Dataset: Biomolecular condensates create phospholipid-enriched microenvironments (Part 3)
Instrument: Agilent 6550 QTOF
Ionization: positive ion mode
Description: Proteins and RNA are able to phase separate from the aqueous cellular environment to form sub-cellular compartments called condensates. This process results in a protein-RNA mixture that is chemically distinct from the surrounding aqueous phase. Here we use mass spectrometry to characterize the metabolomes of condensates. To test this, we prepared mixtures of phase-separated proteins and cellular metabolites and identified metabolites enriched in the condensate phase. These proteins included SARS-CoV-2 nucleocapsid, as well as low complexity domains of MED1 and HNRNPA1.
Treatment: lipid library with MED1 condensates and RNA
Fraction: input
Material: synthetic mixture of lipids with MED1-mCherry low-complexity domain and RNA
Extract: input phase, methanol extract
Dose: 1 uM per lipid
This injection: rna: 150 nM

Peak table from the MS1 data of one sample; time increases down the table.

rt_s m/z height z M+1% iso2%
1040 268.162 2.1e3 - - -
1040 356.319 2.0e3 - - -
1040 429.329 1.9e3 - - -
1041 303.157 3.0e3 - - -
1041 181.122 2.7e3 - - -
1041 217.103 2.7e3 - - -
1041 748.483 2.6e3 - - -
1041 261.221 2.4e3 - - -
1041 354.284 2.2e3 - - -
1041 298.204 2.0e3 - - -
1041 250.184 1.9e3 - - -
1041 322.316 1.9e3 - - -
1042 269.209 9.5e3 - - -
1042 257.210 3.1e3 - - -
1042 208.170 3.0e3 - - -
1042 345.200 2.7e3 - - -
1042 243.195 2.4e3 - - -
1042 239.089 2.2e3 - - -
1042 1040.099 2.1e3 - - -
1042 382.243 1.9e3 - - -
1042 218.139 1.9e3 - - -
1042 372.318 1.9e3 - - -
1043 185.158 4.8e3 - - -
1043 385.303 3.7e3 - - -
1043 354.238 3.2e3 - - -
1043 355.225 3.0e3 - - -
1043 487.302 2.9e3 - - -
1043 203.142 2.4e3 - - -
1043 266.179 1.9e3 - - -
1044 726.028 6.5e3 - - -
1044 256.192 2.9e3 - - -
1044 111.053 2.6e3 - - -
1044 155.107 2.5e3 - - -
1044 322.294 2.1e3 - - -
1044 208.134 2.0e3 - - -
1044 295.261 1.7e3 - - -
1045 704.046 6.7e3 - - -
1045 748.010 5.8e3 - - -
1045 349.271 3.6e3 - - -
1045 264.243 2.6e3 - - -
1045 313.983 2.5e3 - - -
1045 199.134 2.4e3 - - -
1045 421.333 2.4e3 - - -
1045 197.079 2.3e3 - - -
1045 308.300 2.1e3 - - -
1045 285.130 2.0e3 - - -
1045 290.145 1.8e3 - - -
1045 328.287 1.7e3 - - -
1046 695.098 1.5e4 1 29 -
1046 223.126 3.9e3 - - -
1046 357.274 3.4e3 - - -
1046 318.177 3.1e3 - - -
1046 145.098 2.8e3 - - -
1046 411.359 2.4e3 - - -
1046 239.199 2.3e3 - - -
1046 286.240 2.2e3 - - -
1047 261.221 2.7e3 - - -
1047 727.030 2.0e3 - - -
1047 270.173 1.9e3 - - -
1047 303.231 1.9e3 - - -
1047 280.247 1.7e3 - - -
1048 302.020 4.9e3 - - -
1048 264.197 3.2e3 - - -
1048 201.112 2.4e3 - - -
1048 289.173 2.3e3 - - -
1049 389.974 3.4e4 1 17 -
1049 313.198 4.5e3 - - -
1049 365.996 3.9e3 - - -
1049 289.245 3.3e3 - - -
1049 245.186 2.7e3 - - -
1049 204.121 2.5e3 - - -
1050 344.014 8.8e3 - - -
1050 324.002 3.1e3 - - -
1050 309.279 2.6e3 - - -
1050 373.268 2.3e3 - - -
1050 215.163 2.2e3 - - -
1050 243.168 2.1e3 - - -
1051 368.995 8.5e3 - - -
1051 141.065 3.2e3 - - -
1051 401.213 2.4e3 - - -
1051 245.079 2.0e3 - - -
1051 275.197 2.0e3 - - -
1051 175.111 1.9e3 - - -
1052 275.237 2.7e3 - - -
1053 233.189 2.4e3 - - -
1053 185.117 2.3e3 - - -
1053 181.085 2.1e3 - - -
1054 357.128 4.5e3 - - -
1054 341.204 3.9e3 - - -
1054 372.258 2.7e3 - - -
1054 270.212 2.3e3 - - -
1054 155.106 1.9e3 - - -
1054 287.125 1.9e3 - - -
1055 348.014 4.0e3 - - -
1055 769.992 3.7e3 - - -
1055 275.257 3.0e3 - - -
1055 278.145 3.0e3 - - -
1055 286.209 2.9e3 - - -
1055 267.229 2.4e3 - - -
1055 235.203 2.4e3 - - -
1056 471.977 3.5e3 - - -
1056 413.335 2.4e3 - - -
1056 270.143 2.4e3 - - -
1056 365.259 2.1e3 - - -
1056 111.053 2.1e3 - - -
1057 507.943 8.0e3 - - -
1057 227.159 4.3e3 - - -
1057 387.978 3.0e3 - - -
1057 449.338 2.5e3 - - -
1058 717.080 1.3e4 - - -
1058 313.274 3.3e3 - - -
1058 285.107 2.6e3 - - -
1058 245.078 2.3e3 - - -
1058 285.132 1.9e3 - - -
1059 327.251 8.3e3 - - -
1059 300.222 2.6e3 - - -
1059 321.275 2.3e3 - - -
1059 353.082 1.8e3 - - -
1060 195.067 2.1e3 - - -
1060 318.915 2.1e3 - - -
1060 718.083 3.7e3 - - -
1060 273.179 3.1e3 - - -
1060 198.985 2.2e3 - - -
1060 266.180 2.0e3 - - -
1062 167.079 5.7e3 - - -
1062 331.024 2.3e3 - - -
1062 109.101 2.1e3 - - -
1063 365.251 2.2e3 - - -
1063 199.133 2.2e3 - - -
1063 181.085 2.1e3 - - -
1063 412.287 2.0e3 - - -
1064 762.045 3.2e3 - - -
1064 345.238 2.4e3 - - -
1064 397.341 2.0e3 - - -
1065 133.097 8.6e3 - - -
1065 355.295 3.5e3 - - -
1065 529.925 2.5e3 - - -
1065 193.122 2.3e3 - - -
1065 343.295 2.2e3 - - -
1065 462.362 2.2e3 - - -
1065 182.079 2.1e3 - - -
1065 287.234 3.4e3 - - -
1065 355.223 3.2e3 - - -
1065 289.247 2.8e3 - - -
1065 435.034 2.3e3 - - -
1065 231.095 2.1e3 - - -
1065 377.303 2.0e3 - - -
1066 207.137 2.1e3 - - -
1066 478.049 1.8e3 - - -
1066 292.232 1.7e3 - - -
1067 227.127 2.7e3 - - -
1067 383.030 2.6e3 - - -
1067 369.306 2.5e3 - - -
1067 155.077 2.5e3 - - -
1067 261.183 1.6e3 - - -
1068 371.288 3.6e3 - - -
1068 193.085 2.1e3 - - -
1068 294.951 1.9e3 - - -
1069 296.208 3.8e3 - - -
1069 264.195 3.3e3 - - -
1069 259.199 3.1e3 - - -
1069 253.108 2.5e3 - - -
1069 155.107 2.3e3 - - -
1069 231.135 2.0e3 - - -
1070 259.165 2.8e3 - - -
1070 360.906 2.7e3 - - -
1070 250.186 2.7e3 - - -
1071 270.212 3.1e3 - - -
1071 323.157 3.1e3 - - -
1071 357.310 1.7e3 - - -
1072 147.113 1.7e4 - - -
1073 739.062 1.2e4 - - -
1073 275.257 2.3e3 - - -
1073 327.079 2.2e3 - - -
1074 207.174 2.7e3 - - -
1074 267.231 2.1e3 - - -
1074 201.112 1.9e3 - - -
1074 245.186 1.8e3 - - -
1075 501.006 1.0e4 - - -
1075 393.297 4.1e3 - - -
1075 339.003 3.0e3 - - -
1075 232.155 2.0e3 - - -
1076 159.001 1.6e4 - - -
1076 285.131 2.1e3 - - -
1076 464.030 2.1e3 - - -
1077 263.199 5.8e3 - - -
1077 390.985 4.0e3 - - -
1077 300.988 3.4e3 - - -
1077 353.171 2.7e3 - - -
1077 318.982 2.2e3 - - -
1077 657.046 2.2e3 - - -
1077 676.946 1.6e3 - - -
1078 511.189 2.6e3 - - -
1078 191.107 2.1e3 - - -
1078 385.131 1.8e3 - - -
1079 332.185 1.4e4 - - -
1079 189.000 5.9e3 - - -
1079 361.047 3.5e3 - - -
1079 289.246 3.3e3 - - -
1079 451.317 2.6e3 - - -
